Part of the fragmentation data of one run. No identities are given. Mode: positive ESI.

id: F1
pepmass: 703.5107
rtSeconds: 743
Ion m/z | RelativeIntensity
105.0596 | 399
183.0961 | 463
207.1497 | 367
209.0776 | 571
226.9472 | 1041
241.2143 | 371
243.2080 | 427
267.1537 | 730
283.1710 | 459
283.2590 | 1597
308.2719 | 515
309.2745 | 407
314.2662 | 435
337.0491 | 407
363.2736 | 499
364.0357 | 403
365.1337 | 10000
366.1389 | 898
391.2433 | 399
591.3830 | 475
631.4717 | 423
635.3846 | 363
699.5721 | 794
700.5186 | 826
700.6252 | 463
701.5396 | 531
701.5799 | 479
703.5148 | 3579

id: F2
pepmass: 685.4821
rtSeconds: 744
Ion m/z | RelativeIntensity
99.0749 | 2690
117.0873 | 7700
157.1179 | 5137
175.1299 | 7607
186.1213 | 5513
206.1371 | 2153
233.1725 | 5234
291.2148 | 2313
380.2464 | 1985
389.2529 | 6416
409.2633 | 2937
409.7639 | 2306
429.2805 | 2981
438.2890 | 3223
447.2847 | 4299
448.2925 | 2334
467.3059 | 3149
503.3260 | 3862
505.3339 | 10000
525.3552 | 2167
545.3543 | 1979
563.3724 | 5898
621.4167 | 6064
622.4111 | 2510
666.6343 | 4292
679.4560 | 5308
682.5300 | 3723
683.5453 | 4634

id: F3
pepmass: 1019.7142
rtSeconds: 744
Ion m/z | RelativeIntensity
117.0955 | 911
159.1322 | 1226
175.1271 | 1605
176.1322 | 1650
206.1373 | 893
215.1658 | 1019
233.1757 | 1749
255.1488 | 1109
302.2022 | 938
303.2089 | 1461
322.2136 | 929
331.7304 | 1001
369.2407 | 992
369.7508 | 1145
409.2826 | 901
445.2735 | 1064
447.2950 | 1037
619.4053 | 1443
621.4187 | 1316
623.4309 | 1334
703.5286 | 1010
704.5445 | 911
737.5129 | 1289
738.4919 | 1154
1016.2245 | 4399
1016.7354 | 10000
1017.2396 | 6025
1017.7299 | 4131

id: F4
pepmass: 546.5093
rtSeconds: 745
Ion m/z | RelativeIntensity
107.9609 | 483
123.0807 | 695
123.1110 | 529
124.0835 | 430
133.0992 | 503
139.1605 | 430
146.0588 | 390
147.1146 | 761
207.1069 | 470
227.1947 | 1436
244.0515 | 424
259.1556 | 754
283.2618 | 10000
284.2611 | 781
285.2622 | 470
337.1028 | 1998
338.1028 | 913
339.1534 | 424
343.1789 | 417
365.1297 | 443
374.2227 | 397
543.3931 | 642

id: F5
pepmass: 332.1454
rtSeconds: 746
Ion m/z | RelativeIntensity
104.9970 | 361
105.0295 | 6772
106.0612 | 261
149.0561 | 10000
150.0599 | 1554
154.0568 | 274
203.1378 | 457
209.1089 | 366
215.1205 | 270
240.2657 | 587
330.2026 | 305

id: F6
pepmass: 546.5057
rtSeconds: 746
Ion m/z | RelativeIntensity
133.0990 | 518
160.0929 | 582
193.1281 | 737
227.1942 | 497
232.1054 | 546
232.2103 | 645
233.0738 | 759
233.1146 | 461
235.1348 | 766
243.1387 | 497
257.0345 | 418
261.2071 | 539
283.2607 | 10000
284.2623 | 2725
285.2786 | 815
303.1522 | 518
323.9666 | 411
337.1002 | 4326
338.1084 | 1064
343.2263 | 461
369.9517 | 610
455.2707 | 525
527.7096 | 411
534.8721 | 560

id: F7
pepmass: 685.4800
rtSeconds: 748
Ion m/z | RelativeIntensity
115.0712 | 2512
117.0870 | 7979
157.1176 | 5483
166.1227 | 2413
175.1296 | 7534
186.1215 | 6118
215.1428 | 2981
233.1713 | 10000
244.1625 | 3560
273.1810 | 4089
291.2142 | 4810
331.2113 | 2554
380.7466 | 2184
389.2457 | 7305
409.7653 | 2585
438.2829 | 3564
438.7885 | 3838
447.2903 | 9360
496.3216 | 2998
505.3322 | 8799
563.3738 | 6289
564.3795 | 2896
621.4164 | 6406
622.4245 | 2328
666.6343 | 2292
679.4597 | 6543
680.4633 | 4207
683.5169 | 2098

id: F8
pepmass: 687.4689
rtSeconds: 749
Ion m/z | RelativeIntensity
99.0755 | 1664
157.1201 | 2180
175.1286 | 2730
186.1182 | 3218
215.1396 | 2972
233.1692 | 2527
244.1581 | 1588
255.1523 | 1910
273.1767 | 2702
297.2839 | 1618
313.1985 | 2268
380.2409 | 3699
389.2467 | 3996
390.2464 | 1611
400.2608 | 2128
409.2628 | 2527
438.2823 | 2841
447.2920 | 4501
467.3048 | 4277
505.3330 | 3411
506.3368 | 2385
525.3523 | 2098
564.3834 | 1957
621.4164 | 3604
622.4233 | 3457
679.4592 | 5798
685.4305 | 3276
687.4717 | 10000

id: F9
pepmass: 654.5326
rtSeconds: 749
Ion m/z | RelativeIntensity
147.0063 | 123
160.1194 | 104
193.1190 | 141
195.0960 | 128
245.2023 | 100
283.2505 | 111
290.2509 | 104
309.2785 | 468
317.1703 | 210
327.1866 | 120
337.1018 | 10000
338.1060 | 4817
339.1078 | 753
343.2288 | 224
345.2292 | 105
365.1479 | 149
366.1345 | 100
369.2407 | 303
371.2413 | 167
401.2847 | 107
496.8934 | 100
651.4404 | 265
651.5507 | 516
652.5571 | 434
654.5368 | 1854

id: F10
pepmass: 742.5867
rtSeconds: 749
Ion m/z | RelativeIntensity
89.0554 | 1879
145.0976 | 1587
201.1190 | 1793
206.0843 | 1691
226.9494 | 4035
236.1267 | 1535
257.1909 | 1604
261.2312 | 2242
289.2533 | 1777
299.1847 | 1949
301.1719 | 1639
307.2662 | 7451
317.1599 | 1793
337.0978 | 1569
341.2387 | 1811
365.1292 | 2586
397.3771 | 2758
403.2527 | 2087
425.1802 | 1569
429.2640 | 1673
436.9267 | 1621
455.3057 | 3726
467.3126 | 1707
739.5336 | 1639
739.5999 | 2984
740.5628 | 1897
740.6194 | 2571
742.5805 | 10000

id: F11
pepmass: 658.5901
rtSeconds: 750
Ion m/z | RelativeIntensity
82.9416 | 1019
95.0685 | 980
119.0830 | 863
214.1173 | 960
218.9253 | 834
272.0899 | 902
283.2417 | 1096
283.2739 | 1600
309.2757 | 10000
310.2779 | 1697
311.2913 | 2444
317.1680 | 2386
317.2097 | 1339
318.1721 | 1222
343.1758 | 912
345.1988 | 863
345.2400 | 1465
346.2421 | 795
347.2189 | 902
350.2852 | 941
361.2267 | 912
371.2541 | 1920
375.2571 | 922
377.2093 | 863
387.2514 | 805
495.2715 | 853
655.5334 | 1445
656.5275 | 4075

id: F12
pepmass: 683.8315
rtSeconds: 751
Ion m/z | RelativeIntensity
115.0716 | 3081
117.0875 | 9795
157.1197 | 3801
175.1316 | 10000
186.1229 | 3152
215.1425 | 3291
233.1724 | 7671
244.1623 | 3979
273.1822 | 3689
291.2142 | 4004
337.1042 | 4319
338.1085 | 2695
365.1340 | 5171
366.1392 | 5103
380.2436 | 2020
389.2506 | 5049
409.2625 | 3181
447.2898 | 6157
467.3094 | 2474
505.3332 | 7812
563.3777 | 5742
607.3892 | 2224
621.4144 | 5176
622.4248 | 2766
663.4553 | 2747
664.4536 | 2230
679.4584 | 6602
680.4678 | 2030

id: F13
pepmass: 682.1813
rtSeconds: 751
Ion m/z | RelativeIntensity
115.0706 | 460
117.0873 | 1082
157.1179 | 818
175.1296 | 1327
176.1308 | 357
186.1210 | 397
197.1112 | 357
215.1429 | 565
233.1708 | 1298
291.2146 | 609
337.1028 | 4136
338.1033 | 998
349.2592 | 416
365.1343 | 10000
366.1365 | 2756
389.2518 | 600
438.2868 | 410
447.2948 | 1212
496.3300 | 429
505.3324 | 1251
525.3564 | 328
563.3760 | 842
564.3812 | 353
607.3865 | 584
621.4139 | 883
663.4550 | 1304
679.4595 | 872
679.5336 | 456

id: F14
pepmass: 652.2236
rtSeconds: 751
Ion m/z | RelativeIntensity
255.2305 | 644
256.2340 | 150
337.1031 | 10000
338.1074 | 1838
339.1086 | 154

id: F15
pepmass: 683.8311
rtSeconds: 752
Ion m/z | RelativeIntensity
108.0821 | 2866
115.0718 | 3096
117.0870 | 6855
157.1014 | 2274
157.1189 | 4778
175.1286 | 10000
186.1201 | 4504
215.1409 | 3416
233.1711 | 8945
244.1650 | 3455
291.2151 | 3657
337.1017 | 2192
338.1085 | 2764
365.1357 | 4539
366.1381 | 4849
389.2485 | 4683
409.2652 | 3228
447.2914 | 5430
496.3322 | 2585
505.3326 | 6816
563.3760 | 4807
607.3871 | 3284
608.3975 | 3628
621.4159 | 6387
663.4505 | 5767
664.4548 | 6157
665.4627 | 2913
679.4622 | 5210

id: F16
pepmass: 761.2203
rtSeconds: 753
Ion m/z | RelativeIntensity
117.0872 | 9146
157.1169 | 7778
175.1302 | 10000
215.1419 | 2593
233.1731 | 8945
235.1577 | 2010
244.1644 | 2129
251.1855 | 2356
273.1956 | 2323
291.2155 | 2854
349.2512 | 3201
380.2432 | 2297
389.2504 | 3479
427.2888 | 2136
438.2904 | 4299
445.2282 | 3335
447.2911 | 3726
467.3047 | 2239
467.8056 | 2517
503.3287 | 2086
505.3337 | 4832
554.3768 | 3320
563.3786 | 4832
621.4198 | 4070
679.4529 | 2695
737.5003 | 2297
738.5129 | 2720
759.5622 | 2340

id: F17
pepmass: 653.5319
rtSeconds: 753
Ion m/z | RelativeIntensity
256.2300 | 306
317.1768 | 107
337.1028 | 10000
338.1061 | 2319
339.1033 | 180
371.2564 | 111
651.5003 | 131
651.5486 | 280
653.5301 | 2725

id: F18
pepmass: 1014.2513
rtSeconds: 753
Ion m/z | RelativeIntensity
115.0699 | 4293
117.0863 | 9054
157.1178 | 4956
175.1305 | 6161
186.1219 | 2255
215.1405 | 2838
233.1724 | 5509
244.1628 | 3991
270.7088 | 3138
273.1911 | 4282
291.2171 | 3512
300.2275 | 1984
302.2057 | 4780
328.7506 | 2702
331.2141 | 2120
331.7289 | 3628
349.2589 | 2483
407.2925 | 2992
415.8155 | 2796
505.3330 | 3732
561.3575 | 1913
563.3717 | 3721
677.4438 | 2349
679.4706 | 1933
737.4984 | 1995
795.5494 | 2422
969.6648 | 1870
1014.2485 | 10000

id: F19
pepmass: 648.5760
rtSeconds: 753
Ion m/z | RelativeIntensity
109.0968 | 180
251.1255 | 210
255.2294 | 3550
256.2281 | 658
283.2632 | 676
297.2804 | 186
319.1852 | 128
337.1026 | 10000
338.1044 | 1127

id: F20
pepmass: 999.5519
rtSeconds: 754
Ion m/z | RelativeIntensity
337.1022 | 10000
337.1896 | 117
337.3218 | 107
338.1053 | 1941
339.1125 | 146
685.4341 | 1251
686.4346 | 492
687.4476 | 126

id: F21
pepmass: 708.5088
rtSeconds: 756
Ion m/z | RelativeIntensity
226.9430 | 373
337.0995 | 336
365.1338 | 10000
366.1362 | 3071
367.1308 | 360
439.2163 | 363
440.1994 | 360
495.2662 | 2993
496.2671 | 1240
497.2682 | 338
501.3943 | 336
551.3259 | 6445
552.3235 | 1454
553.3310 | 798
607.3893 | 4253
608.3940 | 2377
609.3990 | 629
663.4526 | 4270
664.4605 | 1203
665.4631 | 432
686.7914 | 818
687.1236 | 905
687.4697 | 470
705.4968 | 507
705.5601 | 1047
706.5553 | 415
706.5912 | 388
706.6458 | 616

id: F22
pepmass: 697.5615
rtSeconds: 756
Ion m/z | RelativeIntensity
90.9691 | 416
125.0967 | 382
149.1364 | 349
219.0597 | 478
239.1432 | 353
255.2319 | 536
256.2315 | 441
256.2450 | 545
257.2294 | 416
266.2765 | 358
282.2725 | 416
283.2557 | 853
307.2613 | 1825
337.1074 | 437
365.1298 | 382
371.2365 | 378
385.2448 | 382
387.2357 | 424
389.8929 | 399
395.2521 | 345
395.3591 | 387
438.2909 | 640
495.2699 | 362
628.4465 | 382
680.6419 | 570
695.4706 | 449
695.5697 | 2383
697.5601 | 10000

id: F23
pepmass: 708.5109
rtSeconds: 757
Ion m/z | RelativeIntensity
117.0872 | 415
155.1409 | 327
365.1348 | 10000
366.1353 | 2688
367.1453 | 513
439.2020 | 449
455.3231 | 610
495.2659 | 2288
496.2676 | 1002
501.3878 | 330
551.3241 | 5293
552.3334 | 1769
553.3257 | 399
607.3906 | 5938
608.3929 | 2245
609.3929 | 652
639.4871 | 313
640.4999 | 309
663.4521 | 4219
664.4575 | 1526
686.8022 | 320
687.1382 | 871
687.4659 | 819
687.8101 | 375
704.5997 | 327
705.5649 | 911
705.7772 | 294
706.5736 | 394

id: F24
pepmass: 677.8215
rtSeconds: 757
Ion m/z | RelativeIntensity
115.0701 | 164
117.0870 | 211
157.1214 | 115
175.1302 | 146
233.1737 | 208
251.1839 | 173
281.2442 | 113
337.1022 | 2104
338.1064 | 528
365.1360 | 5073
366.1373 | 986
367.1413 | 107
389.2510 | 203
495.2675 | 355
505.3329 | 103
551.3281 | 1595
552.3268 | 449
607.3890 | 4546
608.3953 | 1068
663.4525 | 10000
663.5447 | 154
664.4561 | 2896
665.4573 | 224
675.5346 | 102

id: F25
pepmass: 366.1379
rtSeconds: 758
Ion m/z | RelativeIntensity
164.9159 | 9751
229.1460 | 10000

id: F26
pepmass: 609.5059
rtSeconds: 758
Ion m/z | RelativeIntensity
99.0753 | 478
105.0650 | 374
158.9573 | 725
161.0134 | 577
184.8891 | 390
197.0771 | 423
209.1510 | 374
218.9127 | 357
226.9473 | 434
243.1667 | 396
256.2321 | 461
261.1357 | 352
267.1774 | 357
271.2451 | 549
283.2600 | 1000
295.1987 | 522
337.1017 | 1082
337.2323 | 467
353.9073 | 390
355.0820 | 346
365.1331 | 857
381.2984 | 368
405.2877 | 406
540.2768 | 439
589.3605 | 560
606.4977 | 423
607.5172 | 1121
609.5004 | 10000

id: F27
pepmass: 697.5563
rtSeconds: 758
Ion m/z | RelativeIntensity
175.1095 | 460
201.1563 | 474
207.1321 | 668
217.1165 | 624
235.1641 | 508
235.2041 | 489
256.2312 | 1350
307.2594 | 1564
309.2814 | 489
337.1072 | 450
367.2769 | 620
367.3510 | 465
373.2534 | 523
385.2316 | 1181
387.2350 | 518
397.2724 | 620
411.2444 | 847
411.3569 | 958
432.0479 | 479
472.6554 | 576
607.4034 | 726
631.4531 | 591
663.4929 | 484
680.6423 | 687
694.6260 | 934
695.4803 | 629
695.5744 | 2615
697.5579 | 10000

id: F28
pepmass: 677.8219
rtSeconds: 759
Ion m/z | RelativeIntensity
115.0715 | 202
117.0887 | 250
175.1311 | 466
195.1435 | 149
226.9508 | 356
233.1727 | 303
309.2754 | 186
337.1040 | 3999
338.1056 | 511
365.1349 | 9443
366.1371 | 1924
367.1411 | 205
389.2499 | 170
409.2621 | 151
425.3145 | 160
447.2979 | 190
495.2704 | 158
505.3391 | 172
551.3251 | 1730
552.3350 | 329
563.3853 | 179
607.3901 | 5020
608.3939 | 1268
621.4243 | 156
663.4535 | 10000
664.4539 | 2947
665.4639 | 139
674.5329 | 155

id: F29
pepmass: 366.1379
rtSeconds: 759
Ion m/z | RelativeIntensity
92.9756 | 3766
105.0275 | 2566
169.1009 | 2532
366.1333 | 10000

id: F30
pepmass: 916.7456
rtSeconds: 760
Ion m/z | RelativeIntensity
107.0818 | 620
157.1155 | 695
175.1300 | 667
191.1422 | 633
226.9472 | 681
262.1885 | 654
292.2719 | 905
309.2758 | 10000
310.2809 | 2233
311.2847 | 1519
320.2653 | 708
349.1593 | 674
353.3134 | 640
365.1305 | 1164
398.2662 | 667
438.2849 | 858
448.2950 | 701
481.3895 | 654
503.3895 | 640
505.3263 | 831
530.3103 | 613
535.4062 | 654
737.3871 | 674
781.5808 | 769
872.7646 | 728
912.7413 | 749
914.6982 | 898
916.7426 | 2444

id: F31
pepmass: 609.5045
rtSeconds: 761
Ion m/z | RelativeIntensity
151.1100 | 280
158.9614 | 438
195.0981 | 245
200.9540 | 407
211.1207 | 228
226.9518 | 469
227.1709 | 238
233.0601 | 221
250.8786 | 262
255.2311 | 317
256.2295 | 670
269.1473 | 269
283.2313 | 338
295.1988 | 317
299.1254 | 231
308.2594 | 276
309.2796 | 235
311.3137 | 228
326.2990 | 311
337.0995 | 739
338.1024 | 507
367.2433 | 242
438.7523 | 293
606.5115 | 262
607.4516 | 445
607.5179 | 1083
607.6590 | 252
609.5045 | 10000

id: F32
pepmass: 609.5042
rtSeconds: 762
Ion m/z | RelativeIntensity
95.0809 | 601
132.9796 | 243
133.9425 | 156
181.1259 | 164
207.1752 | 206
226.9469 | 598
232.7444 | 280
254.2870 | 208
255.2239 | 417
256.2341 | 298
268.2959 | 241
270.1758 | 171
282.3154 | 348
283.2591 | 355
295.2075 | 375
301.1736 | 243
307.2604 | 362
308.2628 | 298
309.2788 | 412
311.2829 | 196
329.2415 | 166
337.1017 | 908
339.1110 | 211
343.3418 | 196
370.9210 | 176
607.3807 | 179
607.5288 | 956
609.5032 | 10000

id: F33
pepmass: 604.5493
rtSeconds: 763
Ion m/z | RelativeIntensity
171.1031 | 351
175.1418 | 275
199.1325 | 292
207.0862 | 317
233.1186 | 296
255.2292 | 10000
256.2322 | 1969
263.1152 | 241
267.1497 | 300
273.2311 | 406
283.2598 | 1428
285.2673 | 368
289.1415 | 275
291.1861 | 1175
295.1858 | 338
296.2058 | 490
314.0728 | 317
317.2152 | 554
323.1979 | 638
337.1170 | 355
365.1308 | 1763
366.1364 | 1268
368.1397 | 254
417.3391 | 275
539.4340 | 241
601.4837 | 321
602.4824 | 287

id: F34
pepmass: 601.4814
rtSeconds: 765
Ion m/z | RelativeIntensity
90.9744 | 614
167.0648 | 515
195.0216 | 502
205.0515 | 634
213.1617 | 865
216.9214 | 614
226.9507 | 508
235.2307 | 515
243.0942 | 449
255.2280 | 10000
261.1373 | 462
278.9192 | 475
283.2666 | 574
291.1904 | 1096
300.9608 | 555
309.2710 | 614
317.2066 | 2832
318.2076 | 469
321.2352 | 489
333.2289 | 482
339.1064 | 587
341.2164 | 528
363.9241 | 647
365.1375 | 1974
401.2276 | 706
599.3724 | 607
599.5198 | 442
601.4771 | 792

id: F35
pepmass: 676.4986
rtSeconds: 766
Ion m/z | RelativeIntensity
117.0865 | 131
157.1215 | 152
175.1302 | 298
195.1530 | 163
226.9515 | 228
250.1924 | 115
251.1842 | 208
281.2485 | 170
291.2059 | 169
309.2819 | 157
313.1978 | 151
329.2434 | 160
337.1032 | 4851
338.1052 | 570
349.2653 | 149
365.1343 | 10000
365.1969 | 125
366.1376 | 1193
367.1407 | 119
447.2914 | 233
551.3319 | 185
551.3688 | 115
607.3911 | 508
616.4542 | 239
621.4073 | 154
663.4527 | 748
673.5309 | 273
674.5752 | 119

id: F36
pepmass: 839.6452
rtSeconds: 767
Ion m/z | RelativeIntensity
99.0711 | 1240
115.0743 | 1474
115.1078 | 1310
117.0886 | 4387
158.9623 | 3065
175.1310 | 2656
186.1196 | 1240
215.1432 | 1556
226.9478 | 1474
233.1761 | 3042
271.1936 | 1217
311.2937 | 10000
380.2539 | 1392
381.2285 | 1333
389.2516 | 1205
473.2811 | 1276
487.8526 | 1333
496.3325 | 2165
498.9069 | 1240
505.3970 | 1532
583.3972 | 1544
670.4622 | 1322
706.6245 | 1228
795.5501 | 1860
836.7048 | 1708
837.6229 | 2444
837.7164 | 1463
839.6454 | 9417

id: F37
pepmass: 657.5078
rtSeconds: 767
Ion m/z | RelativeIntensity
89.0563 | 959
117.0862 | 897
121.0994 | 888
199.1413 | 2000
207.0951 | 1112
217.1175 | 1005
226.9563 | 789
227.1331 | 995
285.1824 | 762
307.2469 | 933
308.2622 | 2771
309.2777 | 1462
311.2914 | 762
313.1722 | 825
317.1736 | 7227
319.1835 | 1273
339.1100 | 1417
343.2259 | 1013
351.3010 | 825
371.2532 | 1399
374.2316 | 870
507.4799 | 1049
515.4084 | 1094
586.5143 | 771
646.7623 | 771
653.5449 | 1139
654.5342 | 10000
655.5400 | 3965

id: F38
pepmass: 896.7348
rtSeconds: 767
Ion m/z | RelativeIntensity
99.1131 | 847
157.1051 | 898
159.1111 | 795
174.1297 | 837
219.9016 | 984
221.1331 | 1045
234.1872 | 1088
243.9376 | 1201
275.1893 | 786
283.2595 | 10000
284.2604 | 1321
285.2668 | 907
291.2212 | 1010
293.1803 | 872
307.1921 | 812
337.0998 | 1235
359.2159 | 1045
395.3654 | 1243
447.2582 | 881
511.3304 | 795
569.4552 | 1002
700.4869 | 881
719.5050 | 898
765.6161 | 803
893.6376 | 1088
893.7406 | 1390
894.7164 | 1080
896.7415 | 3550

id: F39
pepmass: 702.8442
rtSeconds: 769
Ion m/z | RelativeIntensity
117.0858 | 1421
133.0835 | 1396
163.0696 | 1238
177.1058 | 823
215.1406 | 856
217.1773 | 923
226.9500 | 1630
227.1657 | 831
228.8128 | 1014
269.2515 | 981
307.2641 | 4224
308.2682 | 1364
322.1982 | 898
351.3043 | 931
365.1352 | 10000
365.3712 | 948
371.2442 | 1147
375.7574 | 981
389.2365 | 1222
445.2685 | 1364
447.3103 | 931
464.8203 | 1081
564.3661 | 1072
675.5153 | 1255
677.4492 | 1205
679.4439 | 1355
699.5566 | 2178
700.5909 | 848

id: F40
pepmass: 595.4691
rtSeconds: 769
Ion m/z | RelativeIntensity
90.9697 | 444
95.0785 | 313
142.0771 | 546
147.9957 | 334
158.9601 | 432
183.1252 | 452
205.9911 | 391
226.9459 | 497
275.2380 | 350
283.1670 | 4011
283.1965 | 721
284.1693 | 916
284.2979 | 362
291.1494 | 326
293.2469 | 358
297.2892 | 428
301.2066 | 313
309.3305 | 346
311.1958 | 395
315.3102 | 432
337.1149 | 419
375.1195 | 379
478.9990 | 318
533.3245 | 330
564.3908 | 411
592.5096 | 623
593.5109 | 10000
595.4622 | 668

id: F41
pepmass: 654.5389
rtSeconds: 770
Ion m/z | RelativeIntensity
107.0854 | 123
135.0762 | 177
158.9577 | 323
183.1035 | 123
213.1102 | 134
226.9378 | 163
241.1399 | 136
277.1839 | 207
307.2626 | 241
308.2270 | 138
317.1674 | 505
337.1016 | 10000
338.1061 | 4966
338.2715 | 227
339.1080 | 929
342.1522 | 140
343.2138 | 120
344.2209 | 160
367.2201 | 397
369.2325 | 121
371.2483 | 200
491.3723 | 141
498.3806 | 124
541.4266 | 118
651.5427 | 663
652.4934 | 154
652.5495 | 413
654.5338 | 1774

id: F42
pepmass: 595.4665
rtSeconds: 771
Ion m/z | RelativeIntensity
107.0843 | 829
109.0983 | 445
165.1590 | 548
189.1208 | 569
190.0029 | 610
191.0040 | 610
225.1664 | 486
233.0598 | 548
233.0789 | 610
237.1634 | 548
250.2522 | 671
262.2431 | 836
278.0869 | 644
282.2738 | 438
283.1606 | 2781
286.1956 | 521
301.1979 | 432
310.3166 | 527
311.1915 | 788
321.1037 | 404
335.2913 | 425
337.0732 | 473
337.1037 | 418
451.3425 | 637
560.5972 | 541
579.5927 | 425
593.5098 | 10000
595.4664 | 1569

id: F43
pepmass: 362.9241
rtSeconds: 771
Ion m/z | RelativeIntensity
105.0293 | 10000
163.0708 | 3511
164.0758 | 984
195.9757 | 640
226.9394 | 451
361.1743 | 391

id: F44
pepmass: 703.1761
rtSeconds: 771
Ion m/z | RelativeIntensity
115.0712 | 1967
157.0992 | 615
159.1344 | 792
175.1347 | 1938
189.1657 | 726
225.2560 | 609
226.9522 | 1213
233.1657 | 2338
257.1806 | 704
258.1273 | 659
262.1996 | 632
291.2161 | 870
291.2614 | 925
293.2261 | 720
365.1364 | 10000
367.2654 | 1197
389.2516 | 1174
430.9128 | 853
437.2671 | 626
447.2882 | 637
505.3260 | 842
563.3707 | 1163
583.3819 | 1091
621.4256 | 1191
674.5092 | 709
679.4745 | 748
700.5370 | 848
701.5319 | 2034

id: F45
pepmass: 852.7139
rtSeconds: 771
Ion m/z | RelativeIntensity
183.2076 | 1233
201.1577 | 858
239.1470 | 867
279.1485 | 1329
283.2588 | 10000
284.2665 | 1753
337.0439 | 838
337.0995 | 2235
368.3834 | 896
379.2776 | 1021
413.3727 | 1436
433.3190 | 876
511.3688 | 954
524.3640 | 886
533.3373 | 915
538.3511 | 1041
539.4423 | 2196
567.3561 | 983
578.4949 | 848
621.3971 | 963
659.4632 | 867
682.8734 | 858
719.5367 | 925
848.7017 | 1542
849.6976 | 2544
850.6887 | 3535
850.7469 | 1262
852.7015 | 3940

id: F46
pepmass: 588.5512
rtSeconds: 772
Ion m/z | RelativeIntensity
119.0805 | 2197
131.0765 | 822
133.0783 | 601
143.0813 | 479
145.0975 | 692
147.1056 | 684
148.1501 | 692
150.1348 | 760
151.1421 | 814
165.0058 | 540
201.1588 | 540
206.9858 | 494
216.9217 | 449
225.1629 | 601
227.2050 | 631
283.2255 | 510
283.2611 | 10000
284.2618 | 2000
295.2159 | 570
304.1886 | 510
315.1808 | 540
337.1014 | 1004
441.2935 | 487
521.1597 | 662
572.0558 | 471
585.4751 | 616
585.9113 | 616
588.5449 | 1141

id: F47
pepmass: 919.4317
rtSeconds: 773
Ion m/z | RelativeIntensity
89.0542 | 5522
99.0770 | 3792
117.0869 | 2240
119.0476 | 3015
133.0811 | 5435
133.1573 | 2993
147.0075 | 2284
163.0753 | 5586
177.1077 | 7915
189.0940 | 2839
192.1782 | 2262
207.1017 | 4568
226.9504 | 4036
251.1319 | 6362
309.2748 | 3682
319.1897 | 2949
381.2293 | 2505
469.2890 | 2661
471.2462 | 2084
496.3238 | 2262
513.2969 | 3813
575.4807 | 2527
915.6915 | 3416
915.7452 | 3369
916.7177 | 7539
916.9568 | 10000
917.6913 | 3792
917.7589 | 7119

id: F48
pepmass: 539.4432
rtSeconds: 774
Ion m/z | RelativeIntensity
147.0082 | 459
158.9601 | 564
227.1361 | 10000
228.1187 | 610
236.9811 | 407
245.1502 | 453
275.0123 | 400
282.2750 | 997
311.3033 | 499
337.1080 | 997
539.4404 | 2729

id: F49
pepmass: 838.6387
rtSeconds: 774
Ion m/z | RelativeIntensity
117.0861 | 992
175.1288 | 1554
177.1149 | 699
226.9515 | 1323
255.2256 | 1118
267.1168 | 643
291.2199 | 1149
292.2131 | 755
311.2901 | 4912
312.3016 | 774
321.2459 | 612
390.2788 | 643
409.3474 | 649
493.4178 | 656
496.3318 | 1061
524.3513 | 662
545.3574 | 967
551.3215 | 818
563.3723 | 899
571.5386 | 637
611.4193 | 712
698.9478 | 612
738.5104 | 880
795.5455 | 618
835.6390 | 1436
835.6878 | 1105
836.7204 | 1093
838.6372 | 10000

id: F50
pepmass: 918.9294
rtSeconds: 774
Ion m/z | RelativeIntensity
117.0892 | 1484
120.0520 | 2339
133.0801 | 4146
159.1048 | 1471
163.0723 | 3474
175.1669 | 1793
177.1075 | 5869
189.0942 | 3110
205.1293 | 1625
207.0999 | 10000
231.1450 | 1471
251.1346 | 2800
253.1282 | 1919
265.1631 | 1876
295.0987 | 1471
295.1531 | 2898
309.2776 | 2969
337.1183 | 1681
339.1822 | 1512
381.9401 | 1541
443.3180 | 1484
602.3602 | 1694
603.3752 | 1638
915.6770 | 2703
916.4611 | 2170
916.7448 | 3403
916.9613 | 2142
918.9265 | 3110

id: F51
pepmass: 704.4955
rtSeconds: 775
Ion m/z | RelativeIntensity
115.0727 | 396
117.0863 | 853
157.1181 | 569
175.1316 | 1158
215.1388 | 349
226.9446 | 385
233.1707 | 1026
244.1642 | 385
291.2113 | 327
307.2586 | 368
308.2647 | 682
325.2124 | 316
365.1338 | 10000
366.1404 | 891
371.2387 | 355
389.2469 | 688
430.9216 | 316
447.2928 | 720
467.8018 | 346
503.3088 | 624
505.3332 | 693
621.4238 | 440
679.4777 | 297
680.4623 | 425
701.5171 | 359
701.5693 | 464
702.5389 | 301
702.5972 | 293

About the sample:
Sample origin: Homo sapiens
Mass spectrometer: maXis
Study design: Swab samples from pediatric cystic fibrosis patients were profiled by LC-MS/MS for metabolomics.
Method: maXis LC-MS/MS
Clinical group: pediatric cystic fibrosis
Project: Pediatric CF samples
